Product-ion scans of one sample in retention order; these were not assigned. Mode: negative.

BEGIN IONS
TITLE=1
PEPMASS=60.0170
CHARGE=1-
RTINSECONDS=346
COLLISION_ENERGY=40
60.0171 100
END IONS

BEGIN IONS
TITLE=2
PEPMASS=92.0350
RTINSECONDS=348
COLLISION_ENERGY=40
61.0205 3
74.0241 2
90.0196 1
92.0351 100
END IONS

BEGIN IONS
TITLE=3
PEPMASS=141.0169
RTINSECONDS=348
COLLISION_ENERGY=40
59.0137 100
END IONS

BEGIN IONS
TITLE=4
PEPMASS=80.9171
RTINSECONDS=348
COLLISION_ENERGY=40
80.9171 100
80.9655 1
END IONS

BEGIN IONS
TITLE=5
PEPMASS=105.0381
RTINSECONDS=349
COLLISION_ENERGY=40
58.0288 5
60.0126 2
61.0204 49
76.0397 100
85.8924 1
85.9482 1
88.1078 1
105.0382 42
END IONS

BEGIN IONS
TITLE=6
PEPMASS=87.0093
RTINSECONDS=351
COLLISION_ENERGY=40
80.0767 5
84.8860 4
87.0092 100
END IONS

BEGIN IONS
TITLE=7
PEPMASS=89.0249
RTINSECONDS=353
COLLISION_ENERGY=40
61.9201 2
71.0137 2
80.0860 2
89.0249 100
END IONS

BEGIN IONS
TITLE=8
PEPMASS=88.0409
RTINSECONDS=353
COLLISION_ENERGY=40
54.4952 4
58.8248 4
71.2261 5
73.4296 5
78.8168 5
88.0408 100
END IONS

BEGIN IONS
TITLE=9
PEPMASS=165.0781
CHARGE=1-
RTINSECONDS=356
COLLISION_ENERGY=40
55.0503 2
108.0572 32
137.0833 100
138.0683 4
165.0781 13
END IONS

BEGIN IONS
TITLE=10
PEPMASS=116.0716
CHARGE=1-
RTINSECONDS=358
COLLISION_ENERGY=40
71.6119 1
116.0717 100
END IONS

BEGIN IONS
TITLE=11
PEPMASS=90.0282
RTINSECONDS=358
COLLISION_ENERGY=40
55.0191 2
56.5402 2
58.2125 2
72.0173 2
79.7650 2
90.0283 100
END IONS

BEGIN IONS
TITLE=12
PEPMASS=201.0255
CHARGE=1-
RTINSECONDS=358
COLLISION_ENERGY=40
59.0136 100
157.0357 11
201.0255 3
END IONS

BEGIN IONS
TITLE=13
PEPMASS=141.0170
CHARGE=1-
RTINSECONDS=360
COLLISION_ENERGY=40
59.0137 100
END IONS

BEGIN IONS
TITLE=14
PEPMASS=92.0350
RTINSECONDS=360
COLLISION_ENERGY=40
65.2138 8
72.8450 11
83.8065 12
85.5981 10
92.0350 100
END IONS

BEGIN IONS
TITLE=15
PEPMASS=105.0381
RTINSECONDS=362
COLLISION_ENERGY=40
58.0288 6
60.0125 2
61.0204 49
74.0239 1
76.0397 100
105.0381 41
END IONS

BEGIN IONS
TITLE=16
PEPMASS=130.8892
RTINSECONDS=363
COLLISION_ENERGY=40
59.0627 1
85.0660 3
130.8893 100
END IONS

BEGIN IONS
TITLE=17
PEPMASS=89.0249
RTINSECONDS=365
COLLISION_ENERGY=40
71.0139 3
87.0093 2
89.0249 100
END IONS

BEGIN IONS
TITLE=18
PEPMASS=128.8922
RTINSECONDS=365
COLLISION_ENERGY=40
76.0321 1
85.0663 1
98.0443 1
103.9533 1
111.0453 1
128.8922 100
END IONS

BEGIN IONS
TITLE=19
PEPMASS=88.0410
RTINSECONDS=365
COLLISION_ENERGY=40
71.0139 1
88.0408 100
END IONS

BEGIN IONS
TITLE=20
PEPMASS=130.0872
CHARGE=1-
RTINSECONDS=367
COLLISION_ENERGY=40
99.0473 2
130.0873 100
END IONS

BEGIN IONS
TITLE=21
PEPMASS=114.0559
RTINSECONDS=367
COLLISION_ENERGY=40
68.0505 1
114.0560 100
END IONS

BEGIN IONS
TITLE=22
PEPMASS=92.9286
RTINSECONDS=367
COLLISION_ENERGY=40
54.1281 4
54.2836 4
64.1706 4
80.1746 5
80.4955 5
92.9288 100
END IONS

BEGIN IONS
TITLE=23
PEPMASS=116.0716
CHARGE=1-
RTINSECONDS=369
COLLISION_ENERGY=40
63.4446 4
111.6582 5
113.3480 5
114.4143 4
116.0717 100
END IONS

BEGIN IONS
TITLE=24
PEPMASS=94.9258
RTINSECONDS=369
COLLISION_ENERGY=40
76.9702 8
94.9258 100
END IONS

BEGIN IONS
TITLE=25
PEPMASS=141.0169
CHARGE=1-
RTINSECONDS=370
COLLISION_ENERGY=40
59.0137 100
END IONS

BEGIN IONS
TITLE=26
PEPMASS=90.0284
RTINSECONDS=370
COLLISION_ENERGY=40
65.0160 2
72.0175 4
88.0128 2
90.0283 100
END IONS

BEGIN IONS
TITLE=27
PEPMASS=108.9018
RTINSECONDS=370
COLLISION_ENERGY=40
55.0820 10
69.9871 9
78.9085 12
108.9020 100
END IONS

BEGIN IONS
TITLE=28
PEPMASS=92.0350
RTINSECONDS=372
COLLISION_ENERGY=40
74.0240 4
92.0351 100
END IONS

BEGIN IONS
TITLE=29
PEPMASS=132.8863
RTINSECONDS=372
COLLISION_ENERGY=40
51.9787 1
52.0374 1
73.0128 1
78.9481 1
118.0784 2
132.8864 100
END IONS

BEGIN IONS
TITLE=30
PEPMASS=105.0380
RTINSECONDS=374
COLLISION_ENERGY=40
58.0288 4
60.0125 2
61.0204 45
76.0397 100
105.0381 40
END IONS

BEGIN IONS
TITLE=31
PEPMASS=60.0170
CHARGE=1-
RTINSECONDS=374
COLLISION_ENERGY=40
60.0171 100
END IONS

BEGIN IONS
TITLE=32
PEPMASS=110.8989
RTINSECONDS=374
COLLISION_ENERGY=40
68.0419 5
97.8968 5
110.8989 100
END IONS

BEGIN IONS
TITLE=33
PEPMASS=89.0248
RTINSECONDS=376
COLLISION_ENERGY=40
50.2897 2
65.1388 2
84.6057 2
89.0249 100
END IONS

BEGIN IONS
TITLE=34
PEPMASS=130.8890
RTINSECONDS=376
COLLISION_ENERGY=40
54.9087 1
56.9361 1
59.0137 1
85.0665 3
102.8574 1
130.8893 100
END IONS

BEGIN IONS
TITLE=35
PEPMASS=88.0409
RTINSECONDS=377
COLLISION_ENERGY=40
51.4486 1
63.6396 1
64.8673 2
79.1637 1
80.7817 1
84.3178 1
88.0408 100
END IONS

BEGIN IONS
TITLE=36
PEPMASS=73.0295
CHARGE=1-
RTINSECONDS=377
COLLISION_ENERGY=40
56.5707 28
57.9001 28
57.9932 100
END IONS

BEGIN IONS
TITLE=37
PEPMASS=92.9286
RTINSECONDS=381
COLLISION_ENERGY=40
81.2451 3
90.8783 3
91.0961 3
92.9287 100
END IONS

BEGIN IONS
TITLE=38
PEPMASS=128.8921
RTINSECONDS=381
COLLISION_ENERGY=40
57.8601 1
61.6019 1
61.7062 1
90.4081 1
103.5819 1
128.8921 100
END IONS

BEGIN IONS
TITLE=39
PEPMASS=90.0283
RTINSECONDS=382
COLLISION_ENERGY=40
72.0171 3
82.8052 1
83.4321 1
85.2538 1
90.0283 100
END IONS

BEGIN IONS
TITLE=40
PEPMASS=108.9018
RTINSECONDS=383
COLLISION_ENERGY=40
74.2501 7
94.7855 7
99.3627 7
99.8304 7
108.9021 100
END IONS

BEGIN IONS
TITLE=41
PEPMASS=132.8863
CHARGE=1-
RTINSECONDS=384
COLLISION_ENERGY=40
54.0776 1
70.9474 1
73.8763 1
92.0769 1
92.8873 1
107.9773 1
132.8864 100
END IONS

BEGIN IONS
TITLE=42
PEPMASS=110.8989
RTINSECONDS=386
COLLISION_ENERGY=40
50.9215 12
52.9244 12
108.9014 16
110.8990 100
END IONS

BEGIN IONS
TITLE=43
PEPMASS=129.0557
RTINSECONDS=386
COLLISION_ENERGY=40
85.0610 13
85.0663 14
129.0558 100
END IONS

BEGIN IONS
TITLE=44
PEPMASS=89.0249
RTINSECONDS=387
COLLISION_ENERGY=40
56.8157 18
60.2595 18
76.9235 27
78.7033 18
85.4763 21
89.0251 100
END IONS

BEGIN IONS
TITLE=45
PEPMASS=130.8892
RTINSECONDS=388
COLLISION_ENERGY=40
85.0664 4
130.8893 100
END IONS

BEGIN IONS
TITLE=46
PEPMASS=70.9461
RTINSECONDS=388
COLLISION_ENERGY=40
52.6860 90
56.1985 100
56.2020 96
END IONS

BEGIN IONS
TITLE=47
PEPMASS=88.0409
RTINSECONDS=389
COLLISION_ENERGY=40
66.8515 1
73.1576 1
83.2076 1
88.0408 100
END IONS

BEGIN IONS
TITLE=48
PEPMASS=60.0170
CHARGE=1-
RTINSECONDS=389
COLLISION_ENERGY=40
60.0171 100
END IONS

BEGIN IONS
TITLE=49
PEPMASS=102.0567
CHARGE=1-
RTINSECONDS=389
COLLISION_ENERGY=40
60.0171 40
61.0204 43
74.0248 29
75.0364 100
76.0397 68
END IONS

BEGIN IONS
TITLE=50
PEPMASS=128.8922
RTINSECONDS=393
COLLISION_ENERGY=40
52.5510 1
72.5733 1
74.1315 1
77.2491 1
128.8922 100
END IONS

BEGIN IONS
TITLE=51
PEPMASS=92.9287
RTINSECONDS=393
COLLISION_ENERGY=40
52.7212 2
70.0442 3
82.0560 3
85.7589 3
92.9287 100
END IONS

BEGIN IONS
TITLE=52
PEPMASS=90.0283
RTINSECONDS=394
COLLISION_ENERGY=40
50.5646 1
51.8162 2
53.0510 2
58.7281 1
85.5049 2
90.0283 100
END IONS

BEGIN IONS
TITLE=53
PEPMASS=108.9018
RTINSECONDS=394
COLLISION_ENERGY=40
71.0870 5
86.9093 5
108.9019 100
END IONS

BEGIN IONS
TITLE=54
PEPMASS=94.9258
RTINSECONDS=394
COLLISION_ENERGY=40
61.1641 2
76.5237 3
94.9258 100
END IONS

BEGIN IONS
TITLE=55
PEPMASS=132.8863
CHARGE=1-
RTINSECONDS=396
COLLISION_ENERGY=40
91.0511 1
121.9195 1
124.8657 1
132.8864 100
END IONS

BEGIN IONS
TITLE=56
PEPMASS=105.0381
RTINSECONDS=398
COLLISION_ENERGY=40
58.0287 3
59.9118 2
60.0128 2
60.9577 2
61.0204 45
76.0397 100
105.0382 36
END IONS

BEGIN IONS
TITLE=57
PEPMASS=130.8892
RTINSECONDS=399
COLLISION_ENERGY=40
59.0136 1
85.0662 5
87.0278 1
87.0457 1
130.8893 100
END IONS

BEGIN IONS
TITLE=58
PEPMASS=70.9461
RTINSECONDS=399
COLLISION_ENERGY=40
66.9772 16
70.9460 100
END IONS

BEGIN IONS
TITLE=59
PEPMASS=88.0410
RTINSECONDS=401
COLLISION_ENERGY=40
52.5072 1
53.7803 1
71.0140 2
71.5382 1
78.4939 1
88.0408 100
END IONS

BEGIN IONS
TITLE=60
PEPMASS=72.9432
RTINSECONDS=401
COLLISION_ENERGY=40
72.9432 6
73.0296 100
END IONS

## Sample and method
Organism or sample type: Mus musculus
Mass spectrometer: Thermo Q Exactive Orbitrap
Strain: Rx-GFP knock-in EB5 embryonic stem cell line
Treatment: none (no isotopic labeling)
Material: embryonic stem cell derived eye organoids
Extract: 80% methanol
Genotype: wild type
This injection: chromatography: HILIC; XBridge BEH Amide (100 x 3.0mm, 3.5um)
Dataset: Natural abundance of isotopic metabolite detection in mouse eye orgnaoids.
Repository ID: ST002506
